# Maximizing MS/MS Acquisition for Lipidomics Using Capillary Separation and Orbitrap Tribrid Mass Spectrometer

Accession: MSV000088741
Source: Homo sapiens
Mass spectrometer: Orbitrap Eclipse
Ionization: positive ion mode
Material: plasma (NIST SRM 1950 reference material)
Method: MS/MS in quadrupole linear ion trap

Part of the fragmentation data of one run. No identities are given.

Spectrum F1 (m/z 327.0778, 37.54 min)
# Strong
98.971, 221.094, 239.066
# Medium
56.901, 68.964, 71.017, 91.037, 102.060, 154.091, 224.902, 225.247, 225.800, 227.082, 310.359
# Weak
72.916, 81.009, 149.062, 152.986, 174.857, 219.193, 232.969, 233.750, 234.149, 254.100, 265.015, 293.216

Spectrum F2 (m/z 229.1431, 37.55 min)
# Strong
100.055, 229.142
# Medium
55.001, 68.957, 108.073, 114.101, 115.082
# Weak
82.958, 151.004, 159.004, 183.066

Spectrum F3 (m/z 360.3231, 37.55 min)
# Strong
56.964, 68.951, 71.030, 72.905, 81.041, 83.055, 95.046, 96.983, 100.903, 109.113, 115.057, 119.010, 121.105, 123.084, 124.115, 128.987, 137.060, 147.105, 149.045, 163.049, 175.204, 179.107, 184.091, 188.915, 201.212, 202.150, 219.142, 228.036, 245.196, 248.838, 251.201, 258.954, 273.224, 301.102, 343.279, 347.155

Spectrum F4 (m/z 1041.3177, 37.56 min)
# Strong
384.742, 399.718, 426.479, 426.884, 468.721, 483.720, 510.995, 526.007, 552.876, 553.195
# Medium
146.986, 356.989, 372.860, 384.389, 385.221, 394.298, 400.856, 425.799, 441.754, 469.042, 474.792, 511.382, 520.950, 522.924, 524.684, 542.139, 552.001, 592.718, 602.885, 607.067, 622.144, 674.031, 698.991, 719.381, 721.483, 745.231

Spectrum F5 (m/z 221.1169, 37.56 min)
# Strong
73.053, 73.970, 91.097, 92.063
# Medium
56.944, 95.060, 95.971, 137.078, 138.062, 161.998, 166.057, 179.153, 180.037
# Weak
57.941, 81.042, 106.068, 134.005, 165.105, 194.193, 207.129

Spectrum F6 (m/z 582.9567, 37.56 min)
# Strong
354.650, 383.074, 424.788, 466.863, 508.907, 551.001
# Medium
334.720, 355.027, 383.980, 397.687, 398.046, 398.728, 439.835, 440.227, 466.292, 467.449, 480.136, 523.966, 565.360
# Weak
216.112, 234.222, 350.866, 382.149, 396.832, 397.216, 480.846, 481.887, 485.076

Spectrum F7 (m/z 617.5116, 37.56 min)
# Strong
108.965, 356.863, 357.837, 384.765, 386.030, 400.719, 427.784, 469.703, 470.240, 484.870, 511.856, 527.012, 553.991
# Medium
92.951, 116.980, 135.096, 262.147, 267.148, 299.235, 373.104, 399.762, 401.265, 426.836, 428.201, 441.683, 443.112, 443.536, 466.733, 499.744, 508.865, 512.322, 525.610, 535.818, 546.457, 569.183, 599.577

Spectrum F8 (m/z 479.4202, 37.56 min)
# Strong
88.061, 123.007, 141.977, 149.113, 149.996, 166.945, 221.023, 227.007, 239.152, 239.995, 241.045, 242.029, 296.058, 298.182, 356.256, 371.116, 372.126, 461.472
# Medium
57.000, 71.033, 81.058, 83.080, 102.039, 109.054, 151.016, 219.247, 222.106, 222.967, 225.891, 227.968, 237.112, 297.073, 299.851, 300.285, 300.921, 302.086

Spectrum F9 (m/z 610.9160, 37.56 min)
# Strong
354.951, 356.089, 426.682, 468.855, 510.903
# Medium
91.027, 166.916, 221.064, 239.098, 240.136, 282.939, 285.057, 285.998, 299.010, 299.928, 355.705, 356.707, 358.875, 378.856, 384.780, 385.142, 419.897, 472.799, 483.672, 489.992, 514.674, 542.873, 574.861
# Weak
149.054, 222.033, 350.758, 371.235, 372.075, 399.319, 462.670, 575.458

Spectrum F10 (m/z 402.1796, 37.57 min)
# Strong
98.980, 100.066, 148.989, 166.877, 171.117, 185.202, 221.053, 222.081, 225.010, 226.060, 239.162, 240.039, 295.081, 296.117, 299.034, 300.021, 314.055
# Medium
72.973, 91.074, 129.073, 149.951, 156.988, 167.967, 227.040, 228.162, 282.092, 313.052, 347.180, 385.344
# Weak
55.006, 74.025, 91.991, 109.074, 203.012

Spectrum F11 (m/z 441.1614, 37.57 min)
# Strong
99.024, 352.080
# Medium
71.003, 81.034, 83.022, 109.043, 135.173, 159.047, 181.094, 265.133, 315.272, 357.140, 370.397, 370.737, 381.261
# Weak
56.964, 95.080, 101.010, 111.129, 122.976, 202.024, 385.013, 399.003, 423.403

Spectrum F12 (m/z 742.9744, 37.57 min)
# Strong
184.115, 383.816, 411.852, 453.678, 454.067, 468.723, 495.835, 510.728, 511.069, 537.738, 538.120, 619.947
# Medium
300.785, 382.034, 398.492, 398.806, 399.809, 426.492, 427.094, 440.705, 452.974, 469.228, 476.159, 483.546, 483.956, 494.765, 495.307, 509.800, 510.233, 525.003, 534.464, 577.659, 579.339, 619.045, 701.100, 724.805

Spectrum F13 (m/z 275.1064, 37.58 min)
# Strong
105.014, 123.037, 197.017, 257.131
# Medium
56.985, 70.891, 81.019, 95.062, 98.915, 107.118, 109.113, 111.141, 118.977, 121.150, 133.062, 135.030, 149.097, 150.943, 159.036, 160.850, 165.136, 172.970, 175.047, 176.899, 187.212, 200.917, 205.078, 215.076, 217.078, 219.162, 229.055, 233.078, 246.956
# Weak
137.026, 140.933, 191.135

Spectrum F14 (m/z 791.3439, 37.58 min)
# Strong
184.064, 315.300
# Medium
86.036, 775.282
# Weak
71.086, 733.559, 762.504

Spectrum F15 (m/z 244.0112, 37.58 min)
# Strong
54.907, 73.006, 83.075, 159.949
# Medium
111.920, 113.991, 129.980, 187.991, 216.077, 226.221
# Weak
56.938, 68.925, 97.050, 100.006, 117.045, 121.008, 132.139, 135.036, 141.097, 197.913

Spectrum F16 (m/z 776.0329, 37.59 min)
# Strong
384.871, 426.837, 468.800, 483.845, 510.877, 514.927, 526.883, 542.992, 578.834, 591.927, 606.013, 715.988
# Medium
183.960, 226.977, 239.973, 356.296, 356.785, 371.812, 383.938, 399.708, 400.986, 425.882, 441.915, 442.289, 467.956, 482.856, 484.807, 495.705, 507.764, 511.299, 515.827, 523.971, 552.937, 563.912, 564.969, 584.862

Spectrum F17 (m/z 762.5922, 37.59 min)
# Strong
184.104, 185.069
# Medium
186.034
# Weak
86.105

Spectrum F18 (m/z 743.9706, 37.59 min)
# Strong
184.067, 271.095, 384.748, 412.732, 454.789, 496.701, 511.934, 538.875, 578.834, 620.813
# Medium
238.906, 240.175, 243.064, 254.965, 274.889, 355.030, 356.832, 399.726, 400.694, 413.141, 426.956, 428.023, 428.737, 468.765, 469.099, 470.116, 483.869, 511.544, 514.875, 525.869, 561.824, 579.277, 603.428, 621.265, 621.891, 702.072

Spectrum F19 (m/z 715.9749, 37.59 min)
# Strong
384.702, 426.723, 441.750, 468.897, 483.912, 510.737, 511.075, 514.794, 542.881, 578.916, 605.969
# Medium
355.721, 356.961, 382.671, 400.019, 400.818, 425.828, 440.696, 442.948, 467.869, 468.413, 472.746, 479.852, 481.918, 483.017, 494.871, 495.935, 509.890, 511.872, 521.992, 535.910, 536.738, 563.856, 564.921, 591.991, 606.407

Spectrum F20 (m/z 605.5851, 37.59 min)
# Strong
299.276, 346.269, 570.634
# Medium
69.076, 81.032, 83.110, 95.043, 97.131, 121.143, 123.093, 264.276, 300.231
# Weak
67.007, 71.017, 110.903, 456.719, 499.690, 569.754

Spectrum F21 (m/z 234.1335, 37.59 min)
# Strong
54.896, 110.999, 154.998, 173.064, 217.103
# Medium
42.925, 56.921, 69.050, 70.984, 83.080, 88.990, 99.136, 178.183, 187.990, 199.170
# Weak
85.050, 100.112, 116.904, 122.025, 135.087, 147.016, 192.041, 204.014, 205.092, 215.972

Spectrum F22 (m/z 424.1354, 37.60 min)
# Strong
99.009, 353.653
# Medium
57.000, 80.978, 89.052, 141.937, 143.069, 150.920, 234.917, 352.027, 354.099, 356.193, 364.298, 366.846, 381.964, 406.449
# Weak
54.943, 71.092, 97.119, 128.989, 133.034, 233.113, 278.189, 293.098, 372.186, 378.159, 379.871, 388.140, 395.941, 406.046, 406.855, 407.309

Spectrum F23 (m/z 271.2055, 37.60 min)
# Strong
54.914, 56.950, 71.015, 81.077, 83.093, 88.076, 95.102, 109.027, 121.082, 130.079, 142.082, 146.979, 197.110, 211.120, 215.180, 228.961, 253.094
# Medium
67.038, 97.048, 107.026, 113.026, 117.006, 125.149, 131.122, 137.068, 145.114, 155.115, 159.068, 161.067, 169.092, 171.073, 182.994, 184.820, 189.151, 200.966, 243.148

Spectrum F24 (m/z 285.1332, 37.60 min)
# Strong
54.902, 56.939, 62.929, 69.076, 70.992, 81.031, 85.122, 88.066, 95.132, 96.954, 99.058, 120.959, 124.954, 133.067, 141.987, 143.019, 144.062, 145.031, 155.025, 159.077, 159.899, 160.971, 187.173, 225.166, 243.104, 267.275, 268.923, 270.889
# Medium
82.964, 84.082, 117.079, 130.984, 169.059, 183.050, 185.000, 223.024

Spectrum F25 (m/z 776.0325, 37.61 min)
# Strong
386.665, 387.070, 428.768, 443.771, 470.827, 512.887, 516.754, 517.107, 544.950, 580.879, 594.030, 608.009, 718.048
# Medium
357.966, 358.936, 384.704, 402.469, 402.944, 426.903, 444.688, 469.949, 471.277, 484.765, 485.782, 486.098, 510.813, 512.133, 515.487, 515.959, 517.863, 528.008, 528.701, 538.993, 545.336, 555.009, 565.971

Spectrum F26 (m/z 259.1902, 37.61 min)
# Strong
54.961, 57.041, 84.975, 95.017, 99.115, 100.954, 107.059, 109.070, 111.105, 119.107, 123.018, 129.097, 135.029, 146.883, 157.041, 160.940, 177.207, 185.037, 189.136, 203.017, 213.218, 217.073, 222.954, 241.195
# Medium
69.002, 71.054, 72.030, 80.914, 105.090, 113.024, 113.899, 117.074, 143.071, 149.176, 174.885, 182.010

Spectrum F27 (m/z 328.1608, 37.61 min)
# Strong
98.969, 221.094, 225.094, 239.077
# Medium
57.009, 72.964, 85.016, 90.940, 233.053, 233.885
# Weak
83.097, 90.014, 123.118, 154.127, 202.187, 227.107, 244.027, 251.898, 256.007, 267.997

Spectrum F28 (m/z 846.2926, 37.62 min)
# Strong
148.960, 184.134, 221.129, 224.978, 239.118, 286.264, 295.105, 298.894, 299.212
# Medium
167.008, 199.254, 226.849, 251.136, 281.078, 312.936, 354.982, 355.329, 360.844, 368.990, 369.298, 402.968, 465.697, 496.444, 528.440, 600.550, 619.806, 663.267, 683.049, 692.585, 735.538, 761.426, 787.624
# Weak
222.990, 254.036, 488.676, 782.154

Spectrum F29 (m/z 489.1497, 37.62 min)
# Strong
105.057, 122.985, 410.890, 411.193, 418.940
# Medium
74.035, 95.020, 119.156, 120.145, 127.168, 133.070, 148.880, 256.817, 303.050, 327.253, 328.241, 328.657, 351.101, 377.193, 393.082, 400.951, 404.722, 419.283, 428.982, 431.351, 433.183, 447.498, 471.052, 471.480, 471.844
# Weak
84.893, 109.072, 201.962, 278.323, 366.312, 375.083

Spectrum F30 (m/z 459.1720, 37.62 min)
# Strong
72.973, 148.982, 150.071, 159.053, 166.948, 168.005, 221.060, 222.021, 225.042, 226.084, 239.079, 240.069, 296.014, 299.006, 300.064, 383.357
# Medium
70.999, 74.004, 91.005, 102.013, 119.047, 123.042, 135.036, 202.010, 227.097, 228.892, 246.184, 267.072, 281.912, 306.844, 314.098, 356.120, 369.125, 369.771, 370.094, 442.271

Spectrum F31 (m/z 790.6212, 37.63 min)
# Strong
184.036, 185.089, 575.560
# Medium
186.022, 491.374, 493.448, 495.445, 517.367, 519.414, 545.467, 547.406
# Weak
83.059, 95.058, 109.072, 121.118, 313.273, 517.679, 573.502, 603.764, 731.642

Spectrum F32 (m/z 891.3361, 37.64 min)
# Strong
146.861, 235.275, 300.943, 314.288, 623.569, 747.514, 806.637
# Medium
85.999, 121.125, 185.061, 189.144, 268.934, 468.034, 471.112, 474.283, 484.364, 514.278, 524.903, 568.376, 601.293, 601.633, 603.850, 607.313, 608.551, 615.360, 622.443, 623.267, 625.292, 628.521, 646.967, 650.932, 694.803, 807.448, 873.423, 874.134, 874.515

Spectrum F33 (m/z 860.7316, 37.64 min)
# Strong
184.041, 549.521
# Medium
146.905, 592.494, 677.590, 775.650
# Weak
285.268

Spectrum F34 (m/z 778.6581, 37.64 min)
# Strong
146.910, 184.179, 238.930, 270.984, 481.426, 491.367, 595.461, 654.749, 719.364, 778.663
# Medium
81.030, 95.011, 142.056, 183.810, 226.948, 243.003, 255.061, 262.252, 387.272, 429.884, 441.133, 471.830, 479.203, 507.314, 507.736, 514.187, 516.762, 519.407, 528.615, 533.512, 561.421, 573.576, 581.721, 589.522, 608.982, 743.775

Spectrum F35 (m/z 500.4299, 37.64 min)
# Strong
74.037, 158.988, 202.150
# Medium
58.937, 71.024, 74.945, 81.066, 203.180, 204.041, 255.241, 264.967, 335.139, 360.264, 367.014, 376.844, 381.368, 385.690, 425.994, 445.320, 445.801, 446.151, 454.351, 465.320, 473.360
# Weak
55.994, 85.069, 100.855, 135.077, 163.196, 171.071, 231.124, 277.069, 283.972, 359.213, 385.157, 485.378

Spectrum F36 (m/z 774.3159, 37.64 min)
# Strong
146.946, 184.054, 315.359, 316.264, 385.143, 399.842, 426.839, 441.767, 468.839, 483.834, 510.972, 514.913, 542.935, 571.610, 578.950, 591.995, 593.479, 605.990, 652.525, 716.050, 717.606
# Medium
86.066, 356.991, 400.777, 425.826, 442.925, 469.445, 484.790, 509.834, 515.844, 521.842, 526.884, 537.830, 552.821, 564.829, 592.907

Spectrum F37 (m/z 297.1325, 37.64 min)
# Strong
54.930, 57.034, 73.057, 90.971, 224.966, 226.990
# Medium
66.982, 69.030, 71.009, 74.988, 81.053, 83.072, 85.055, 92.979, 94.989, 97.071, 109.049, 121.077, 133.014, 135.097, 139.082, 181.057, 199.157, 209.093, 225.956, 229.009, 255.258, 279.268, 281.059, 282.918
# Weak
74.071, 123.084, 124.885, 162.981, 227.884, 237.121

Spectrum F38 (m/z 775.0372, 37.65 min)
# Strong
314.365, 315.366, 383.796, 425.655, 467.804, 509.977, 513.898, 541.857, 577.943, 715.018
# Medium
184.102, 221.032, 355.823, 382.665, 398.312, 398.784, 424.848, 425.997, 440.869, 441.798, 466.902, 481.807, 482.890, 483.974, 494.673, 509.021, 514.862, 524.906, 525.875, 552.081, 563.053, 563.886, 590.930, 605.028
# Weak
372.073, 609.945

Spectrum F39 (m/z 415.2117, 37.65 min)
# Strong
119.110, 120.112
# Medium
72.958, 74.010, 150.973, 216.121, 345.933
# Weak
99.107, 345.049

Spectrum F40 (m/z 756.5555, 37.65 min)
# Strong
184.084
# Medium
185.030
# Weak
553.087
